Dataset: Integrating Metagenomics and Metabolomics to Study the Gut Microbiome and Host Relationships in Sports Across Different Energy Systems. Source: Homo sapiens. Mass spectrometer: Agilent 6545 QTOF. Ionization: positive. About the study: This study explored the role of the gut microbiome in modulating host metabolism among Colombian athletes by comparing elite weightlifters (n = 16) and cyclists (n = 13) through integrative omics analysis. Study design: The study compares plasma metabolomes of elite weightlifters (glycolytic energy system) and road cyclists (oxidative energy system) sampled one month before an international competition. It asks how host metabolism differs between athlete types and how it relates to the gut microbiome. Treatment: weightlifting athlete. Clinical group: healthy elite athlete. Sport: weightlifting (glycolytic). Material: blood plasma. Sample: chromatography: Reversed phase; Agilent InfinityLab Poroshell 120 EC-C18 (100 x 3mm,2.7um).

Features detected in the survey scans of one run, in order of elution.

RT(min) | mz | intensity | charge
14.05 | 115.075 | 1.9e3 | -
14.05 | 370.332 | 1.8e3 | -
14.05 | 572.359 | 1.6e3 | -
14.05 | 478.350 | 1.6e3 | -
14.05 | 587.456 | 1.1e3 | -
14.07 | 107.086 | 7.7e3 | -
14.07 | 77.039 | 6.6e3 | -
14.07 | 587.216 | 6.0e3 | -
14.07 | 169.087 | 5.5e3 | -
14.07 | 81.070 | 5.0e3 | -
14.07 | 57.070 | 4.6e3 | -
14.07 | 123.081 | 4.6e3 | -
14.07 | 333.170 | 4.3e3 | -
14.07 | 83.086 | 4.2e3 | -
14.07 | 117.070 | 4.0e3 | -
14.07 | 69.034 | 3.8e3 | -
14.07 | 103.039 | 3.6e3 | -
14.07 | 97.065 | 3.5e3 | -
14.07 | 102.091 | 3.5e3 | -
14.07 | 187.097 | 3.4e3 | -
14.07 | 117.055 | 3.3e3 | -
14.07 | 134.127 | 3.0e3 | -
14.07 | 625.396 | 2.7e3 | -
14.07 | 55.055 | 2.6e3 | -
14.07 | 93.070 | 2.5e3 | -
14.07 | 150.112 | 2.3e3 | -
14.07 | 137.096 | 1.9e3 | -
14.07 | 301.181 | 1.6e3 | -
14.08 | 171.127 | 6.3e3 | -
14.08 | 746.567 | 3.9e3 | 1
14.08 | 702.564 | 1.6e3 | -
14.08 | 83.049 | 1.5e3 | -
14.10 | 371.101 | 6.8e3 | -
14.10 | 618.423 | 2.4e3 | -
14.10 | 141.114 | 1.7e3 | -
14.12 | 224.064 | 3.9e3 | -
14.12 | 309.204 | 1.7e3 | -
14.12 | 890.532 | 1.5e3 | -
14.12 | 165.091 | 1.2e3 | -
14.13 | 702.538 | 3.5e3 | -
14.13 | 299.259 | 2.1e3 | -
14.13 | 536.166 | 1.7e3 | -
14.15 | 344.262 | 4.1e3 | -
14.15 | 524.453 | 1.7e3 | -
14.15 | 742.629 | 1.5e3 | -
14.15 | 823.523 | 1.3e3 | -
14.15 | 75.962 | 1.2e3 | -
14.17 | 121.064 | 6.0e3 | -
14.17 | 77.941 | 5.8e3 | -
14.17 | 865.490 | 1.4e3 | -
14.17 | 424.363 | 1.4e3 | -
14.17 | 890.513 | 1.3e3 | -
14.17 | 594.486 | 1.1e3 | -
14.18 | 658.510 | 4.7e3 | 1
14.18 | 574.396 | 2.5e3 | -
14.18 | 872.544 | 1.8e3 | -
14.20 | 407.351 | 7.0e3 | -
14.20 | 225.043 | 5.8e3 | -
14.20 | 371.101 | 5.6e3 | -
14.20 | 389.342 | 5.3e3 | -
14.20 | 465.357 | 5.1e3 | 1
14.20 | 445.120 | 4.1e3 | -
14.20 | 207.032 | 3.3e3 | -
14.20 | 149.045 | 3.0e3 | -
14.20 | 372.102 | 2.9e3 | -
14.20 | 425.364 | 2.4e3 | -
14.20 | 575.395 | 2.3e3 | -
14.20 | 429.089 | 2.2e3 | -
14.20 | 521.419 | 2.0e3 | -
14.20 | 485.115 | 2.0e3 | -
14.20 | 536.403 | 1.5e3 | -
14.20 | 115.964 | 1.5e3 | -
14.20 | 878.478 | 1.2e3 | -
14.20 | 589.443 | 1.1e3 | -
14.22 | 279.232 | 8.0e3 | -
14.22 | 374.303 | 7.5e3 | 1
14.22 | 335.295 | 7.0e3 | 1
14.22 | 796.585 | 6.4e3 | 1
14.22 | 541.388 | 6.0e3 | -
14.22 | 352.339 | 3.3e3 | -
14.22 | 798.633 | 2.4e3 | -
14.22 | 519.404 | 2.3e3 | -
14.22 | 277.216 | 2.1e3 | -
14.22 | 717.556 | 1.8e3 | -
14.23 | 809.646 | 6.9e3 | -
14.23 | 781.620 | 2.2e3 | -
14.23 | 352.357 | 2.0e3 | -
14.23 | 137.133 | 1.6e3 | -
14.23 | 861.495 | 1.4e3 | -
14.23 | 177.127 | 1.2e3 | -
14.25 | 400.249 | 5.4e3 | 1
14.25 | 614.485 | 5.0e3 | 1
14.25 | 205.123 | 2.4e3 | -
14.25 | 764.519 | 2.0e3 | -
14.25 | 121.072 | 1.7e3 | -
14.25 | 503.377 | 1.6e3 | -
14.25 | 727.571 | 1.6e3 | -
14.25 | 621.499 | 1.3e3 | -
14.25 | 485.383 | 1.3e3 | -
14.27 | 531.367 | 2.1e3 | -
14.27 | 530.367 | 2.1e3 | -
14.27 | 118.967 | 1.8e3 | -
14.27 | 557.380 | 1.6e3 | -
14.27 | 525.251 | 1.5e3 | -
14.27 | 816.628 | 1.4e3 | -
14.27 | 779.599 | 1.2e3 | -
14.28 | 570.458 | 4.2e3 | -
14.28 | 314.271 | 3.9e3 | -
14.28 | 485.355 | 1.9e3 | -
14.28 | 433.367 | 1.8e3 | -
14.28 | 132.102 | 1.6e3 | -
14.28 | 800.672 | 1.5e3 | -
14.28 | 235.207 | 1.4e3 | -
14.28 | 71.940 | 1.4e3 | -
14.28 | 611.365 | 1.1e3 | -
14.30 | 509.382 | 5.5e3 | 1
14.30 | 387.311 | 4.7e3 | -
14.30 | 313.274 | 3.2e3 | -
14.30 | 490.359 | 2.8e3 | -
14.30 | 848.592 | 2.4e3 | -
14.30 | 299.259 | 2.3e3 | -
14.30 | 597.509 | 1.9e3 | 1
14.30 | 789.663 | 1.9e3 | -
14.30 | 282.252 | 1.4e3 | -
14.30 | 312.363 | 1.4e3 | -
14.32 | 326.306 | 4.8e3 | -
14.32 | 403.358 | 3.8e3 | 1
14.32 | 728.585 | 2.8e3 | -
14.32 | 885.501 | 2.4e3 | 1
14.32 | 283.263 | 1.8e3 | -
14.32 | 812.545 | 1.8e3 | -
14.32 | 93.956 | 1.4e3 | -
14.33 | 526.432 | 3.9e3 | 1
14.33 | 568.429 | 2.5e3 | -
14.33 | 165.091 | 1.6e3 | -
14.33 | 486.343 | 1.4e3 | -
14.33 | 866.499 | 1.4e3 | -
14.35 | 547.520 | 4.4e3 | -
14.35 | 428.337 | 3.5e3 | -
14.35 | 579.499 | 3.3e3 | -
14.35 | 450.320 | 3.2e3 | -
14.35 | 383.205 | 1.8e3 | -
14.35 | 429.337 | 1.7e3 | -
14.35 | 353.325 | 1.6e3 | -
14.35 | 253.253 | 1.6e3 | -
14.35 | 892.521 | 1.2e3 | -
14.35 | 911.514 | 1.2e3 | -
14.36 | 562.424 | 4.6e3 | 1
14.36 | 482.406 | 3.9e3 | -
14.36 | 920.454 | 2.9e3 | -
14.36 | 475.341 | 2.5e3 | -
14.36 | 889.528 | 2.4e3 | -
14.36 | 59.931 | 1.9e3 | -
14.36 | 946.477 | 1.3e3 | -
14.36 | 863.505 | 1.1e3 | -
14.38 | 177.112 | 2.0e3 | -
14.38 | 779.606 | 1.6e3 | -
14.38 | 239.149 | 1.5e3 | -
14.38 | 865.525 | 1.4e3 | -
14.38 | 741.564 | 1.2e3 | -
14.40 | 337.201 | 4.2e3 | -
14.40 | 326.163 | 4.1e3 | -
14.40 | 285.136 | 3.6e3 | -
14.40 | 461.326 | 2.6e3 | -
14.40 | 438.379 | 2.4e3 | -
14.40 | 799.540 | 2.3e3 | -
14.40 | 587.513 | 2.2e3 | -
14.40 | 121.040 | 2.2e3 | -
14.40 | 617.475 | 2.2e3 | -
14.40 | 776.566 | 2.1e3 | -
14.40 | 847.544 | 1.8e3 | -
14.40 | 102.092 | 1.5e3 | -
14.40 | 580.502 | 1.4e3 | -
14.40 | 441.322 | 1.3e3 | -
14.41 | 85.941 | 4.3e3 | -
14.41 | 505.347 | 2.4e3 | -
14.41 | 463.340 | 2.2e3 | -
14.41 | 57.070 | 1.8e3 | -
14.41 | 765.561 | 1.5e3 | -
14.41 | 704.616 | 1.4e3 | -
14.41 | 826.555 | 1.4e3 | -
14.41 | 853.554 | 1.3e3 | -
14.41 | 791.614 | 1.3e3 | -
14.41 | 829.554 | 1.1e3 | -
14.43 | 467.373 | 6.5e3 | -
14.43 | 507.367 | 4.0e3 | -
14.43 | 449.364 | 4.0e3 | 1
14.43 | 788.558 | 3.0e3 | -
14.43 | 431.353 | 2.3e3 | -
14.43 | 818.562 | 1.7e3 | -
14.43 | 568.477 | 1.3e3 | -
14.43 | 972.462 | 1.2e3 | -
14.45 | 489.356 | 7.6e3 | -
14.45 | 420.216 | 7.3e3 | -
14.45 | 296.129 | 3.8e3 | -
14.45 | 121.028 | 3.5e3 | -
14.45 | 399.252 | 2.9e3 | -
14.45 | 513.355 | 2.2e3 | -
14.45 | 141.114 | 2.1e3 | -
14.45 | 548.524 | 2.0e3 | -
